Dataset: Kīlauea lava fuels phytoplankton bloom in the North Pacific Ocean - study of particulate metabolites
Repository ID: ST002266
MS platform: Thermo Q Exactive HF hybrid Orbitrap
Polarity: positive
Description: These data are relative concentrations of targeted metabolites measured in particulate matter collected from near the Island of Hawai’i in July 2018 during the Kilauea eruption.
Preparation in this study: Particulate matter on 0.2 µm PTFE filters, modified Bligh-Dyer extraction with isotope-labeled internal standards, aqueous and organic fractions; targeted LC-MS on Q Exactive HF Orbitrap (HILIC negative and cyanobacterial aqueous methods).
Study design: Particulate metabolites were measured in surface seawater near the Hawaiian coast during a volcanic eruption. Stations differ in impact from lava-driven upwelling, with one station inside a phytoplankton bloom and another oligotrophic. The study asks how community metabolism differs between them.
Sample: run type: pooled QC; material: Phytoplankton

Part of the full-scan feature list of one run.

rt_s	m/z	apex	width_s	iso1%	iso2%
172	273.127	4.0e4	130	-	-
173	124.041	3.1e5	6	-	-
173	111.522	4.4e4	4	-	-
175	94.546	1.2e5	2	-	-
175	402.234	1.2e5	4	-	-
175	169.122	7.5e4	7	-	-
175	146.093	7.4e4	4	-	-
175	177.132	5.3e4	4	-	-
175	329.134	5.5e4	4	-	-
176	124.041	3.0e5	9	-	-
176	94.546	1.1e5	17	-	-
176	99.014	8.3e4	6	-	-
176	165.091	7.8e4	12	-	-
176	213.925	5.0e4	6	-	-
176	127.112	3.6e4	39	-	-
177	167.548	9.1e4	23	-	-
177	92.523	6.7e4	22	-	-
177	171.100	3.7e4	6	-	-
177	184.540	7.4e4	10	-	-
177	222.604	6.0e4	9	-	-
177	298.042	4.8e4	19	-	-
177	101.097	4.4e4	110	-	-
177	198.185	3.7e4	10	-	-
178	176.554	5.5e5	20	24	-
178	278.027	2.8e5	29	16	-
178	215.087	1.7e5	21	-	-
178	255.011	1.1e5	20	-	-
178	199.181	7.6e4	22	-	-
178	159.011	7.0e4	24	-	-
178	189.060	6.6e4	9	-	-
178	235.169	6.1e4	13	-	-
178	317.091	5.2e4	21	-	-
178	239.033	3.9e4	10	-	-
178	329.040	3.8e4	17	-	-
178	238.067	3.5e4	14	-	-
178	231.116	6.6e5	22	13	-
178	219.047	4.6e5	155	-	-
178	188.563	1.8e5	3	-	-
178	354.033	1.1e5	16	-	-
178	316.053	7.5e4	20	-	-
178	228.105	6.7e4	28	-	-
178	111.522	6.1e4	7	-	-
178	274.089	4.6e4	5	-	-
178	172.996	3.8e4	3	-	-
178	196.550	3.5e4	11	-	-
178	259.148	4.7e5	22	12	-
178	215.090	3.2e5	23	-	-
178	339.069	2.6e5	29	-	-
178	279.159	9.6e4	22	-	-
178	141.984	9.0e4	11	-	-
178	293.999	5.9e4	16	-	-
178	187.126	4.8e4	7	-	-
178	228.232	4.7e4	10	-	-
178	135.102	3.8e4	53	-	-
178	391.030	3.7e4	5	-	-
179	185.115	8.4e5	4	9	-
179	208.191	2.2e5	4	12	-
179	160.023	1.1e5	22	-	-
179	274.122	4.4e4	32	-	-
179	252.046	4.4e4	8	-	-
179	90.507	4.1e4	32	-	-
179	128.107	4.0e4	25	-	-
179	177.552	3.5e4	6	-	-
179	197.048	3.5e4	3	-	-
179	102.128	9.9e4	1	-	-
179	107.071	9.7e4	4	-	-
179	161.096	3.6e4	102	-	-
179	190.032	1.2e5	4	-	-
179	180.159	1.0e5	4	-	-
179	207.059	5.4e4	3	-	-
179	252.116	3.5e4	3	-	-
180	213.283	7.8e4	4	-	-
180	214.900	7.4e4	6	-	-
180	186.185	4.9e4	11	-	-
180	172.995	3.8e4	6	-	-
180	222.606	5.1e4	6	-	-
180	354.089	4.1e4	12	-	-
181	99.532	4.3e5	213	-	-
181	325.176	1.5e5	5	25	-
181	94.547	7.4e4	8	-	-
181	200.991	6.2e4	4	-	-
182	216.095	2.0e5	12	-	-
182	99.014	6.9e4	5	-	-
182	231.971	3.7e4	128	-	-
182	101.528	3.7e4	31	-	-
182	176.013	2.0e5	290	-	-
182	214.115	6.8e4	18	-	-
182	220.051	5.9e4	133	-	-
183	97.065	8.8e4	87	-	-
183	180.575	6.0e4	9	-	-
183	416.213	4.8e4	6	-	-
183	340.072	3.6e4	63	-	-
183	228.069	3.5e5	287	-	-
183	172.996	4.3e4	10	-	-
184	150.014	4.9e5	199	-	-
184	216.096	1.8e5	10	15	-
184	141.984	8.7e4	3	-	-
184	219.079	3.8e4	4	-	-
185	151.089	7.8e4	4	-	-
185	196.091	8.4e5	4	18	-
185	150.085	7.9e5	4	20	-
185	145.000	7.6e4	167	-	-
185	171.101	3.5e4	4	-	-
185	197.094	9.8e4	4	-	-
185	178.080	7.2e4	4	-	-
185	165.046	4.5e4	14	-	-
185	275.064	3.6e4	4	-	-
186	218.073	2.1e5	4	-	-
186	149.079	5.6e4	3	-	-
186	291.106	3.9e4	54	-	-
186	158.549	3.7e4	4	-	-
186	195.085	3.6e4	4	-	-
186	241.148	3.5e4	4	-	-
186	199.997	4.5e4	130	-	-
187	102.013	1.6e5	192	-	-
187	111.522	5.0e4	5	-	-
188	141.984	6.5e4	3	-	-
188	99.014	7.7e4	9	-	-
188	124.041	2.7e5	4	-	-
189	141.983	6.6e4	3	-	-
190	222.099	5.3e4	4	-	-
190	124.041	2.7e5	6	-	-
190	214.900	4.8e4	5	-	-
192	111.522	5.0e4	4	-	-
192	439.102	1.2e5	4	21	-
194	214.069	8.6e4	3	-	-
194	141.984	6.3e4	2	-	-
194	99.014	6.1e4	2	-	-
194	243.207	1.2e5	4	-	-
194	94.546	1.2e5	5	-	-
195	229.072	4.4e4	129	-	-
195	111.522	4.0e4	3	-	-
195	124.041	2.6e5	5	-	-
196	120.024	8.8e5	2	-	-
196	99.014	6.0e4	2	-	-
197	393.153	5.5e4	3	-	-
197	111.522	3.9e4	3	-	-
198	99.014	7.7e4	2	-	-
198	123.044	6.1e4	2	-	-
199	120.024	8.6e5	2	-	-
199	141.983	8.0e4	5	-	-
199	334.140	5.1e4	4	-	-
199	111.021	4.7e5	3	-	-
200	124.041	2.5e5	2	-	-
200	111.522	5.9e4	6	-	-
201	99.014	5.9e4	11	-	-
202	141.983	6.1e4	4	-	-
204	180.575	4.3e4	12	-	-
204	141.983	6.5e4	4	-	-
207	167.027	3.9e4	4	-	-
207	213.283	4.7e4	11	-	-
207	214.900	4.4e4	11	-	-
208	216.096	1.2e5	8	-	-
208	111.522	4.3e4	3	-	-
209	158.003	6.2e5	95	-	-
209	94.546	1.2e5	3	-	-
209	120.024	8.0e5	3	-	-
209	416.228	5.6e4	3	-	-
210	130.008	3.9e5	225	-	-
210	111.522	4.9e4	5	-	-
211	214.064	4.3e4	8	-	-
211	94.546	1.1e5	4	-	-
212	180.574	4.0e4	5	-	-
212	116.002	4.0e5	302	-	-
212	99.014	7.1e4	16	-	-
214	94.546	1.4e5	10	-	-
214	141.983	6.7e4	10	-	-
214	135.044	4.8e4	25	-	-
214	120.024	7.5e5	3	-	-
214	433.030	9.9e4	43	-	-
214	418.553	4.1e4	4	-	-
214	124.041	2.8e5	7	-	-
215	163.039	1.3e5	5	-	-
215	214.115	4.4e4	14	-	-
215	216.095	1.1e5	27	-	-
215	273.167	8.6e4	8	-	-
215	251.185	6.1e4	9	-	-
216	243.044	2.2e5	5	14	-
217	262.988	1.1e5	5	-	-
217	234.034	7.2e4	5	-	-
217	259.017	6.2e4	5	-	-
217	220.028	5.9e4	5	-	-
217	111.538	3.5e4	14	-	-
217	120.024	7.0e5	4	-	-
217	226.045	1.1e5	5	-	-
217	234.993	9.8e4	5	-	-
217	227.067	9.6e4	5	-	-
217	276.019	6.7e4	4	-	-
217	249.061	6.4e4	5	-	-
217	254.070	5.2e4	4	-	-
218	460.312	9.8e4	4	28	-
218	105.034	4.4e4	6	-	-
218	415.254	2.3e5	4	19	-
218	437.236	1.6e5	4	21	-
219	123.045	4.3e4	2	-	-
219	111.522	3.9e4	1	-	-
219	119.086	3.5e4	16	-	-
220	241.105	5.4e4	4	-	-
221	172.996	3.8e4	2	-	-
221	120.024	6.9e5	2	3	-
